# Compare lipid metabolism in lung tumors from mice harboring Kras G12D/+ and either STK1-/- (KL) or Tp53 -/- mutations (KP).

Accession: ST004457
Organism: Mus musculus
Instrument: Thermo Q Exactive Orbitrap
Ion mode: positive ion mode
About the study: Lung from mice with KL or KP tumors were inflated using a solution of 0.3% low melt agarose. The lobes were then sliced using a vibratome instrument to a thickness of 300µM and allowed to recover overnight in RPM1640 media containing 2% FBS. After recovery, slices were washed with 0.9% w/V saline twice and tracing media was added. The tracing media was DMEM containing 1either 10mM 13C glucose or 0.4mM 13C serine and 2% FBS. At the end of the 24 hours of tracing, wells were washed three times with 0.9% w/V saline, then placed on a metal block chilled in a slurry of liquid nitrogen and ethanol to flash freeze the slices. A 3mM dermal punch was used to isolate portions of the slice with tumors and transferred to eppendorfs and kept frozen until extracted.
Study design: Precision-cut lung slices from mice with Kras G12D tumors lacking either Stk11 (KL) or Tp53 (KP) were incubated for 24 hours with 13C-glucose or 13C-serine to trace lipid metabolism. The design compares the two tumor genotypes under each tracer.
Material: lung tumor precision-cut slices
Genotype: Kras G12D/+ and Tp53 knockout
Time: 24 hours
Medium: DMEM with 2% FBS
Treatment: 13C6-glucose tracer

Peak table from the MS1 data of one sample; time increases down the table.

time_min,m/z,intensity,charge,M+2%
6.81,452.277,3.0e6,1,3
6.82,559.324,1.3e6,1,5
6.83,545.333,1.1e6,1,-
6.83,523.350,7.0e6,1,4
6.83,542.322,2.5e6,1,-
6.83,332.321,1.3e6,1,-
6.84,600.468,8.1e5,1,-
6.85,313.321,2.8e6,1,3
6.85,571.350,1.1e6,1,-
6.85,590.322,7.5e5,1,-
6.86,547.350,4.9e6,1,4
6.86,568.340,4.7e6,1,5
6.86,574.340,4.7e6,1,5
6.86,566.322,2.6e6,1,-
6.86,592.350,2.3e6,1,7
6.86,614.332,1.6e6,1,5
6.86,569.332,7.2e5,1,-
6.87,458.348,6.4e5,1,-
6.88,482.324,5.8e6,1,4
6.88,509.338,2.8e6,1,4
6.88,504.306,1.0e6,1,-
6.88,387.130,6.8e5,1,-
6.88,486.349,6.4e5,-,-
6.89,305.269,1.7e6,1,-
6.89,485.334,9.5e5,1,-
6.90,517.330,6.0e6,1,4
6.90,539.312,1.0e6,1,-
6.92,478.293,4.4e6,1,4
6.92,556.442,1.1e6,1,7
6.92,500.275,6.8e5,1,-
6.95,526.293,5.4e6,1,5
6.95,524.275,2.7e6,1,-
6.95,505.302,1.0e6,1,-
6.95,548.275,8.3e5,1,-
6.96,410.267,1.2e6,1,-
6.96,361.274,7.4e5,1,-
6.96,529.303,7.2e5,1,-
6.96,467.290,6.4e5,1,-
6.97,445.308,5.0e6,1,2
6.97,348.274,2.3e6,1,-
6.97,311.294,2.2e6,1,-
6.98,706.465,1.2e6,1,11
6.99,512.416,1.8e6,1,4
6.99,468.314,1.5e6,1,-
6.99,261.242,1.2e6,1,-
7.00,504.334,3.8e6,1,5
7.00,486.324,3.7e6,1,4
7.00,545.333,1.7e6,-,-
7.00,332.321,1.5e6,1,11
7.01,326.378,5.8e6,1,2
7.01,590.322,3.3e6,1,6
7.01,571.349,3.1e6,1,6
7.02,542.322,6.8e6,1,-
7.02,603.388,6.3e5,1,-
7.03,582.295,6.9e5,1,-
7.04,569.332,1.8e6,1,-
7.04,428.316,7.8e5,1,-
7.07,468.389,2.1e6,1,-
7.08,341.305,1.9e6,1,5
7.10,422.324,2.7e6,1,6
7.10,529.302,2.3e6,1,5
7.10,548.274,2.1e6,1,6
7.11,524.275,4.7e6,1,-
7.11,505.302,2.4e6,1,4
7.11,481.303,1.3e6,1,-
7.11,500.274,1.1e6,-,-
7.12,509.383,6.5e5,-,-
7.13,534.295,1.1e6,1,7
7.13,478.328,7.1e5,-,-
7.14,521.332,2.3e6,1,6
7.14,555.388,9.3e5,1,-
7.16,638.403,1.3e6,1,7
7.17,424.363,2.3e6,1,-
7.17,508.340,1.1e6,1,-
7.18,307.334,2.9e6,1,-
7.18,450.358,1.3e6,1,8
7.18,328.321,9.8e5,1,-
7.19,699.371,9.7e5,1,11
7.20,289.323,2.4e6,-,-
7.20,546.355,1.0e6,1,-
7.21,322.272,1.1e6,1,-
7.22,457.303,1.3e6,1,5
7.22,476.275,1.3e6,1,-
7.22,676.416,7.6e5,1,-
7.23,313.274,1.8e6,1,-
7.24,719.533,6.7e5,1,15
7.24,634.369,6.3e5,1,-
7.24,580.361,3.6e6,1,6
7.24,421.340,1.8e6,1,16
7.24,373.211,1.1e6,1,-
7.24,381.336,8.3e5,1,-
7.24,583.370,8.1e5,1,-
7.24,402.357,7.3e5,1,-
7.24,367.203,6.3e5,1,-
7.25,329.247,2.2e6,1,-
7.25,648.385,1.4e6,1,-
7.26,597.386,3.3e6,1,7
7.26,380.337,1.8e6,-,-
7.26,296.295,6.7e5,1,-
7.27,601.335,6.4e6,1,7
7.27,623.316,2.9e6,1,7
7.27,586.334,2.6e6,1,9
7.27,341.305,2.0e6,1,3
7.27,363.310,1.6e6,1,-
7.27,258.279,9.3e5,1,-
7.27,626.326,6.6e5,1,-
7.28,570.355,1.8e6,1,10
7.28,604.345,1.4e6,1,8
7.28,417.336,8.2e5,1,-
7.29,608.392,1.3e6,1,-
7.30,548.296,1.3e6,1,-
7.31,555.388,2.1e6,1,6
7.33,444.368,3.1e6,1,21
7.33,508.379,1.3e6,-,-
7.33,505.369,1.2e6,-,-
7.33,513.396,1.1e6,1,-
7.33,515.313,8.5e5,1,-
7.33,610.408,7.5e5,1,-
7.34,509.383,1.9e6,-,-
7.34,511.390,1.9e6,1,-
7.34,404.316,1.3e6,1,-
7.34,506.373,1.2e6,-,-
7.34,510.386,1.2e6,-,-
7.34,504.365,1.1e6,-,-
7.34,503.362,9.8e5,-,-
7.35,507.376,1.6e6,-,-
7.36,534.295,3.7e6,1,6
7.36,537.305,6.5e5,-,-
7.38,525.365,3.4e6,1,5
7.38,528.308,2.0e6,1,7
7.38,478.329,8.8e5,1,-
7.38,336.311,7.7e5,1,-
7.38,322.274,7.0e6,1,-
7.38,327.229,5.1e6,1,3
7.38,546.355,2.6e6,1,10
7.38,319.284,1.9e6,1,-
7.38,305.247,1.6e6,-,-
7.38,448.340,1.4e6,1,-
7.38,349.211,1.4e6,1,-
7.38,370.331,1.1e6,1,-
7.38,547.348,7.9e5,1,-
7.39,544.338,2.2e6,1,-
7.40,315.174,2.0e6,1,-
7.40,676.416,1.9e6,1,8
7.40,325.211,6.6e5,1,-
7.41,309.349,3.3e6,-,-
7.41,625.417,1.5e6,1,11
7.42,475.297,2.1e6,1,-
7.42,336.326,1.8e6,1,-
7.43,492.324,8.4e5,1,12
7.44,457.303,6.5e6,1,3
7.44,476.275,5.3e6,1,3
7.44,302.305,2.3e6,1,-
7.44,436.282,1.2e6,1,-
7.45,285.242,9.1e5,1,-
7.45,504.344,6.9e5,1,-
7.45,479.285,6.7e5,1,-
7.46,674.484,9.4e5,1,9
7.46,392.373,7.1e5,1,-
7.46,310.352,6.9e5,-,-
7.47,504.308,1.8e6,1,6
7.47,516.357,6.9e5,1,-
7.47,679.439,6.7e5,-,-
7.48,480.308,5.6e6,1,5
7.48,409.331,1.7e6,1,-
7.51,275.258,1.7e6,1,-
7.52,636.424,2.1e6,1,-
7.52,360.362,2.0e6,1,3
7.55,462.298,1.7e6,1,-
7.56,430.332,1.4e6,1,5
7.57,352.321,2.0e6,1,-
7.58,547.348,2.7e6,1,5
7.58,572.371,6.9e5,1,9
7.59,476.374,1.9e6,1,22
7.59,414.358,5.6e6,1,4
7.59,515.387,5.0e6,1,5
7.59,638.439,3.5e6,1,7
7.59,470.384,8.4e5,1,27
7.60,344.262,2.3e6,1,4
7.60,396.347,8.7e5,1,-
7.60,660.421,7.2e5,1,9
7.62,417.336,3.1e6,1,4
7.62,457.329,1.9e6,1,4
7.62,435.347,1.0e6,1,-
7.63,399.326,1.3e6,1,-
7.63,440.374,9.9e5,1,6
7.64,379.238,1.3e6,1,-
7.65,578.382,6.3e5,1,-
7.67,348.290,4.4e6,1,2
7.68,688.500,4.0e6,1,10
7.68,653.449,3.9e6,1,7
7.68,483.318,2.1e6,1,6
7.69,452.374,7.0e6,1,21
7.69,502.291,4.9e6,1,3
7.69,693.455,3.9e6,1,-
7.69,403.305,3.4e6,1,-
7.69,530.324,9.5e5,1,-
7.70,353.245,3.9e6,1,-
7.70,473.340,2.0e6,1,-
7.70,532.338,9.8e5,-,-
